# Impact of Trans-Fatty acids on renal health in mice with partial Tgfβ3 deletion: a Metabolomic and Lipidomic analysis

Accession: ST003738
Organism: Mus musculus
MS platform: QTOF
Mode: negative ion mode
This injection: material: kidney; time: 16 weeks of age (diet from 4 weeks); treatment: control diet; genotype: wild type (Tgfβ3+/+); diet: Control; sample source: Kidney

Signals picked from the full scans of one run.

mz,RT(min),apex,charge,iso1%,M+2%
444.021,11.82,1.1e3,-,-,-
413.003,11.84,1.6e3,-,-,-
235.926,11.86,3.0e3,-,-,-
248.962,11.87,2.2e3,-,-,-
330.953,11.89,2.3e3,-,-,-
172.867,11.89,1.0e3,-,-,-
504.066,11.89,9.3e2,-,-,-
377.949,11.91,1.1e3,-,-,-
371.958,11.91,1.1e3,-,-,-
221.975,11.94,1.2e3,-,-,-
763.561,11.96,1.7e3,1,62,-
402.976,11.97,1.2e3,-,-,-
242.944,11.99,2.9e3,-,-,-
142.897,11.99,9.7e2,-,-,-
822.062,11.99,9.3e2,-,-,-
310.931,12.04,1.6e3,-,-,-
218.885,12.04,9.4e2,-,-,-
281.968,12.06,1.1e3,-,-,-
176.955,12.06,9.3e2,-,-,-
376.950,12.09,1.5e3,-,-,-
651.104,12.09,1.3e3,-,-,-
196.919,12.09,9.3e2,-,-,-
369.012,12.09,9.3e2,-,-,-
226.966,12.11,1.4e3,-,-,-
880.084,12.12,1.1e3,-,-,-
521.992,12.14,2.7e3,1,45,-
316.948,12.14,1.5e3,-,-,-
289.907,12.14,1.0e3,-,-,-
669.383,12.19,1.3e3,1,41,46
340.985,12.19,1.3e3,-,-,-
679.411,12.21,2.3e3,1,42,-
394.891,12.22,1.2e3,-,-,-
534.489,12.24,1.1e3,-,-,-
117.931,12.26,1.3e3,-,-,-
129.867,12.26,1.1e3,-,-,-
329.958,12.27,1.4e3,-,-,-
420.844,12.31,1.7e3,-,-,-
236.951,12.31,1.3e3,-,-,-
326.904,12.34,1.2e3,-,-,-
174.878,12.36,1.1e3,-,-,-
129.936,12.37,9.0e2,-,-,-
774.529,12.39,1.9e3,1,52,-
294.955,12.39,9.6e2,-,-,-
281.967,12.41,1.0e3,-,-,-
256.952,12.46,8.9e2,-,-,-
867.518,12.47,2.5e3,-,-,-
946.506,12.47,1.3e3,-,-,-
296.992,12.47,9.1e2,-,-,-
310.965,12.51,1.9e3,-,-,-
243.890,12.51,1.2e3,-,-,-
829.495,12.51,1.0e3,-,-,-
1028.462,12.51,9.4e2,1,102,-
897.491,12.51,8.9e2,-,-,-
799.531,12.52,2.9e3,-,-,-
533.023,12.52,2.4e3,-,-,-
983.462,12.52,1.3e3,-,-,-
982.456,12.52,1.1e3,-,-,-
877.523,12.54,2.9e3,-,-,-
915.475,12.54,1.8e3,1,55,-
568.494,12.54,1.0e3,-,-,-
1051.449,12.54,9.8e2,-,-,-
945.509,12.56,1.7e3,-,-,-
847.489,12.56,1.2e3,1,61,-
914.470,12.56,1.2e3,-,-,-
831.093,12.56,1.1e3,-,-,-
842.490,12.56,1.0e3,-,-,-
1013.497,12.57,1.1e3,-,-,-
861.545,12.57,1.1e3,1,79,-
1019.514,12.57,1.1e3,1,61,-
951.526,12.59,2.6e3,1,57,-
843.513,12.59,1.2e3,1,60,-
108.989,12.59,9.1e2,-,-,-
960.475,12.61,1.9e3,1,77,36
879.515,12.61,1.6e3,-,-,-
764.554,12.61,1.5e3,-,-,-
689.551,12.61,1.2e3,-,-,-
518.039,12.61,9.2e2,-,-,-
890.489,12.61,9.1e2,-,-,-
819.514,12.62,3.1e3,1,56,30
381.233,12.64,1.0e3,-,-,-
828.479,12.66,1.3e3,-,-,-
164.895,12.67,1.0e3,-,-,-
740.087,12.67,1.0e3,-,-,-
804.480,12.71,2.1e3,1,54,-
57.952,12.71,9.0e2,-,-,-
381.987,12.72,2.3e3,1,31,-
181.926,12.72,1.9e3,-,-,-
822.535,12.72,1.0e3,-,-,-
607.041,12.76,1.9e3,-,-,-
256.935,12.76,1.8e3,-,-,-
823.542,12.76,9.4e2,-,-,-
772.521,12.79,1.7e3,1,31,-
236.951,12.79,9.2e2,-,-,-
795.517,12.81,1.2e3,-,-,-
292.981,12.82,9.4e2,-,-,-
771.517,12.84,2.7e3,-,-,-
368.006,12.84,9.2e2,-,-,-
459.004,12.86,3.1e3,-,-,-
265.972,12.87,2.1e3,-,-,-
949.505,12.91,1.4e3,1,54,-
196.969,12.91,9.0e2,-,-,-
1047.937,12.96,1.2e3,-,-,-
94.918,12.96,1.0e3,-,-,-
183.011,12.97,9.5e2,-,-,-
1051.943,12.97,8.8e2,-,-,-
737.531,13.04,1.6e3,-,-,-
130.944,13.04,1.2e3,-,-,-
719.487,13.04,1.1e3,-,-,-
239.906,13.04,9.9e2,-,-,-
925.505,13.07,1.6e3,1,52,-
608.039,13.07,1.3e3,1,47,-
810.516,13.09,1.9e3,1,51,-
874.148,13.09,1.3e3,1,80,-
768.498,13.11,1.6e3,-,-,-
473.400,13.11,1.3e3,1,41,-
837.547,13.11,8.9e2,-,-,-
225.006,13.12,1.1e3,-,-,-
835.525,13.12,1.1e3,-,-,-
311.962,13.14,9.8e2,-,-,-
158.892,13.14,9.6e2,-,-,-
694.482,13.16,2.0e3,1,42,-
836.545,13.16,1.2e3,-,-,-
184.878,13.17,8.8e2,-,-,-
854.495,13.19,2.4e3,1,57,-
145.898,13.19,1.0e3,-,-,-
654.299,13.19,9.1e2,-,-,-
176.953,13.19,9.1e2,-,-,-
892.527,13.21,1.1e3,-,-,-
236.951,13.22,1.1e3,-,-,-
953.105,13.22,9.3e2,-,-,-
688.493,13.24,3.0e3,1,55,-
765.522,13.31,8.8e2,-,-,-
812.541,13.32,1.0e3,-,-,-
896.080,13.34,1.1e3,-,-,-
534.021,13.36,1.6e3,-,-,-
370.003,13.39,2.4e3,-,-,-
773.581,13.39,1.9e3,1,52,-
877.547,13.39,1.1e3,-,-,-
943.550,13.39,1.0e3,-,-,-
893.086,13.41,1.7e3,-,-,-
751.584,13.41,1.4e3,-,-,-
160.842,13.41,1.4e3,-,-,-
670.029,13.42,1.6e3,-,-,-
664.448,13.42,1.5e3,-,-,-
774.513,13.42,1.0e3,-,-,-
674.400,13.42,1.0e3,-,-,-
661.369,13.44,1.4e3,-,-,-
650.497,13.44,1.3e3,1,60,-
873.158,13.44,1.3e3,-,-,-
652.475,13.44,1.3e3,-,-,-
942.546,13.46,1.7e3,-,-,-
666.446,13.46,1.1e3,-,-,-
262.859,13.46,1.0e3,-,-,-
878.525,13.46,9.2e2,-,-,-
243.889,13.47,1.2e3,-,-,-
1011.535,13.49,9.0e2,-,-,-
869.535,13.51,9.5e2,-,-,-
198.893,13.52,9.0e2,-,-,-
129.879,13.52,8.8e2,-,-,-
166.866,13.54,1.3e3,-,-,-
281.964,13.54,8.8e2,-,-,-
892.085,13.56,2.5e3,-,-,-
894.083,13.56,2.3e3,-,-,-
793.504,13.56,2.1e3,1,55,-
789.530,13.56,1.5e3,-,-,-
952.104,13.56,1.3e3,-,-,-
672.027,13.56,1.2e3,-,-,-
386.983,13.56,1.1e3,-,-,-
844.532,13.57,2.5e3,-,-,-
784.547,13.61,1.2e3,-,-,-
954.102,13.61,1.0e3,1,53,-
912.516,13.61,9.8e2,-,-,-
369.012,13.61,9.0e2,-,-,-
761.580,13.62,2.5e3,-,-,-
845.534,13.62,1.5e3,-,-,-
202.929,13.62,1.1e3,-,-,-
791.588,13.62,1.1e3,-,-,-
858.522,13.62,9.4e2,-,-,-
990.030,13.64,1.2e3,2,124,-
96.939,13.64,9.3e2,-,-,-
895.082,13.66,1.4e3,-,-,-
256.953,13.66,8.9e2,-,-,-
859.534,13.67,3.0e3,-,-,-
681.059,13.67,1.9e3,1,69,-
117.930,13.67,9.7e2,-,-,-
201.896,13.67,9.7e2,-,-,-
892.466,13.69,2.2e3,1,67,-
976.423,13.69,1.9e3,1,50,37
960.454,13.69,1.0e3,1,58,-
890.120,13.69,1.0e3,-,-,-
161.894,13.69,9.4e2,-,-,-
744.497,13.71,2.0e3,-,-,-
966.470,13.71,1.8e3,1,75,-
1013.519,13.71,1.4e3,-,-,-
327.234,13.71,1.1e3,-,-,-
1044.410,13.71,9.7e2,-,-,-
975.418,13.72,1.3e3,-,-,-
889.124,13.72,1.1e3,-,-,-
829.096,13.74,2.7e3,-,-,-
105.014,13.74,2.2e3,-,-,-
1064.477,13.74,1.7e3,-,-,-
1109.472,13.74,1.3e3,-,-,-
862.435,13.74,1.1e3,-,-,-
1116.490,13.74,1.0e3,-,-,-
1177.459,13.74,9.8e2,1,82,-
934.511,13.74,9.6e2,-,-,-
922.491,13.76,1.6e3,-,-,-
1049.506,13.76,1.0e3,-,-,-
1132.463,13.76,1.0e3,1,68,61
905.112,13.77,2.3e3,-,-,-
1054.521,13.77,2.2e3,1,81,-
860.532,13.77,1.6e3,1,46,-
812.526,13.77,1.1e3,-,-,-
1037.491,13.77,9.0e2,1,79,-
996.490,13.79,3.2e3,1,59,57
888.123,13.79,1.5e3,-,-,-
1000.496,13.79,1.1e3,-,-,-
908.522,13.79,1.1e3,1,59,85
1110.471,13.79,1.1e3,-,-,-
1095.495,13.79,9.8e2,-,-,-
854.569,13.81,2.9e3,-,-,-
376.928,13.81,1.3e3,-,-,-
936.509,13.81,1.1e3,-,-,-
1065.478,13.81,1.1e3,1,86,62
923.494,13.81,1.0e3,-,-,-
980.514,13.82,2.8e3,1,62,24
1048.501,13.82,1.5e3,-,-,-
850.486,13.82,1.3e3,-,-,-
123.004,13.82,1.0e3,-,-,-
980.936,13.84,2.8e3,-,-,-
145.897,13.86,1.1e3,-,-,-
188.948,13.86,8.8e2,-,-,-
303.233,13.87,1.5e3,-,-,-
1020.412,13.87,1.1e3,-,-,-
96.939,13.87,8.8e2,-,-,-
868.465,13.89,2.3e3,1,75,38
952.424,13.89,2.0e3,-,-,-
942.469,13.89,1.8e3,1,56,30
720.497,13.89,1.6e3,-,-,-
838.434,13.89,1.3e3,1,62,-
886.506,13.89,1.2e3,1,61,55
965.535,13.89,1.1e3,-,-,-
872.478,13.89,1.1e3,-,-,-
951.421,13.91,1.7e3,-,-,-
925.443,13.91,1.2e3,1,61,-
255.233,13.91,1.0e3,-,-,-
836.481,13.92,1.5e3,1,46,-
852.489,13.92,1.1e3,1,62,-
793.534,13.92,1.0e3,-,-,-
937.607,13.94,1.5e3,1,62,-
1000.515,13.94,1.4e3,-,-,-
1001.506,13.94,9.8e2,-,-,-
953.426,13.94,9.0e2,1,80,-
1023.045,13.96,9.9e2,-,-,-
950.490,13.97,1.1e3,1,72,-
166.042,13.97,1.1e3,-,-,-
816.532,13.99,2.2e3,-,-,-
932.509,13.99,1.5e3,-,-,-
1000.041,13.99,1.2e3,1,77,-
114.948,13.99,8.9e2,-,-,-
972.490,14.01,2.2e3,-,-,-
1023.536,14.01,1.2e3,-,-,-
1040.479,14.01,1.2e3,1,74,77
948.491,14.02,1.5e3,1,54,-
1016.478,14.02,1.0e3,1,98,-
879.529,14.02,9.4e2,-,-,-
794.525,14.02,9.2e2,-,-,-
1025.508,14.02,9.1e2,-,-,-
938.533,14.04,3.1e3,1,57,40
963.536,14.04,2.4e3,-,-,-
957.517,14.04,1.1e3,-,-,-
1000.943,14.04,1.1e3,-,-,-
150.010,14.04,1.1e3,-,-,-
989.518,14.04,9.1e2,-,-,-
1108.464,14.04,9.1e2,-,-,-
979.508,14.06,2.1e3,-,-,-
584.526,14.06,1.7e3,1,57,-
736.549,14.06,1.3e3,-,-,-
1031.528,14.06,1.2e3,1,86,-
906.110,14.06,1.1e3,-,-,-
188.949,14.06,1.1e3,-,-,-
1003.510,14.07,2.6e3,1,63,-
819.541,14.07,1.3e3,1,66,-
916.442,14.07,1.3e3,-,-,-
152.979,14.07,1.0e3,-,-,-
740.085,14.07,9.5e2,-,-,-
828.479,14.07,9.1e2,-,-,-
867.541,14.09,3.2e3,1,59,26
176.950,14.09,1.2e3,-,-,-
817.535,14.09,1.2e3,-,-,-
818.531,14.09,1.2e3,-,-,-
1024.505,14.09,1.2e3,-,-,-
1024.931,14.09,9.1e2,-,-,-
1085.471,14.09,9.0e2,1,84,-
242.944,14.09,9.0e2,-,-,-
1030.520,14.11,1.7e3,-,-,-
973.493,14.11,1.2e3,-,-,-
975.500,14.12,9.9e2,-,-,-
352.859,14.14,1.4e3,-,-,-
906.488,14.14,1.3e3,-,-,-
329.030,14.14,1.1e3,-,-,-
804.479,14.16,2.0e3,-,-,-
878.523,14.16,1.8e3,-,-,-
915.443,14.16,1.3e3,-,-,-
1006.520,14.16,1.2e3,-,-,-
948.156,14.16,1.1e3,-,-,-
884.519,14.16,1.1e3,-,-,-
248.966,14.16,9.4e2,-,-,-
873.159,14.17,9.1e2,-,-,-
820.063,14.17,8.8e2,-,-,-
1013.049,14.19,2.2e3,2,101,-
202.929,14.19,8.9e2,-,-,-
97.932,14.19,8.9e2,-,-,-
180.918,14.19,8.8e2,-,-,-
1036.551,14.21,1.1e3,2,83,-
375.951,14.21,1.1e3,-,-,-
129.868,14.21,1.0e3,-,-,-
356.029,14.21,9.7e2,-,-,-
239.904,14.21,9.6e2,-,-,-
974.489,14.22,1.4e3,-,-,-
805.482,14.22,1.1e3,-,-,-
68.996,14.22,9.8e2,-,-,-
199.900,14.24,2.1e3,-,-,-
150.962,14.24,9.5e2,-,-,-
670.029,14.24,8.9e2,-,-,-
824.565,14.26,1.1e3,-,-,-
988.930,14.26,9.2e2,-,-,-
181.926,14.27,1.5e3,-,-,-
918.477,14.27,1.4e3,1,86,57
328.957,14.27,1.2e3,-,-,-
993.484,14.27,1.2e3,-,-,-
1001.435,14.27,1.2e3,-,-,-
933.446,14.29,2.8e3,-,-,-
672.496,14.29,2.0e3,-,-,-
986.464,14.29,9.9e2,-,-,-
911.524,14.29,9.4e2,-,-,-
151.923,14.29,8.9e2,-,-,-
1002.440,14.31,1.6e3,1,52,48
886.497,14.31,1.2e3,1,50,-
430.005,14.31,1.0e3,-,-,-
810.547,14.32,1.9e3,1,57,-
236.951,14.32,9.9e2,-,-,-
758.499,14.34,2.5e3,1,42,-
743.540,14.34,1.8e3,-,-,-
673.499,14.34,1.0e3,-,-,-
128.933,14.34,9.1e2,-,-,-
944.561,14.36,2.0e3,1,57,-
888.449,14.36,1.1e3,-,-,-
292.983,14.37,9.7e2,-,-,-
928.560,14.37,8.9e2,-,-,-
747.560,14.39,2.0e3,-,-,-
970.497,14.39,8.8e2,-,-,-
968.485,14.41,2.2e3,-,-,-
110.983,14.42,2.0e3,-,-,-
876.497,14.42,1.6e3,-,-,-
834.626,14.42,1.4e3,-,-,-
896.475,14.42,9.5e2,-,-,-
978.440,14.44,2.2e3,1,50,43
977.436,14.44,1.5e3,-,-,-
962.467,14.44,1.3e3,1,72,-
864.449,14.44,1.3e3,1,60,-
912.520,14.44,1.2e3,-,-,-
863.507,14.44,1.1e3,-,-,-
725.442,14.46,1.2e3,-,-,-
1023.438,14.46,1.0e3,-,-,-
894.479,14.47,2.3e3,1,78,-
850.491,14.47,1.4e3,1,57,-
941.477,14.47,9.0e2,-,-,-
956.511,14.49,2.1e3,-,-,-
862.499,14.49,1.7e3,-,-,-
969.490,14.49,1.5e3,-,-,-
916.540,14.49,1.2e3,-,-,-
831.525,14.49,1.1e3,-,-,-
74.991,14.49,8.8e2,-,-,-
864.503,14.51,1.1e3,-,-,-
1060.466,14.51,1.0e3,1,73,-
1046.428,14.51,1.0e3,-,-,-
923.494,14.51,9.9e2,-,-,-
966.488,14.51,8.9e2,-,-,-
137.899,14.51,8.9e2,-,-,-
719.542,14.52,3.1e3,1,31,-
165.939,14.52,1.6e3,-,-,-
927.494,14.52,1.3e3,-,-,-
909.517,14.52,1.1e3,-,-,-
744.366,14.52,1.0e3,-,-,-
108.989,14.52,9.7e2,-,-,-
994.483,14.54,1.0e3,1,61,-
992.480,14.56,1.6e3,-,-,-
1037.476,14.56,1.2e3,1,74,-
965.489,14.56,9.1e2,-,-,-
164.929,14.56,8.8e2,-,-,-
955.508,14.57,3.1e3,-,-,-
988.546,14.57,1.5e3,-,-,-
928.489,14.57,1.2e3,-,-,-
838.510,14.57,9.0e2,-,-,-
776.532,14.59,3.0e3,1,54,-
782.568,14.59,1.5e3,-,-,-
893.549,14.59,1.1e3,-,-,-
941.526,14.59,1.0e3,-,-,-
898.565,14.59,9.9e2,-,-,-
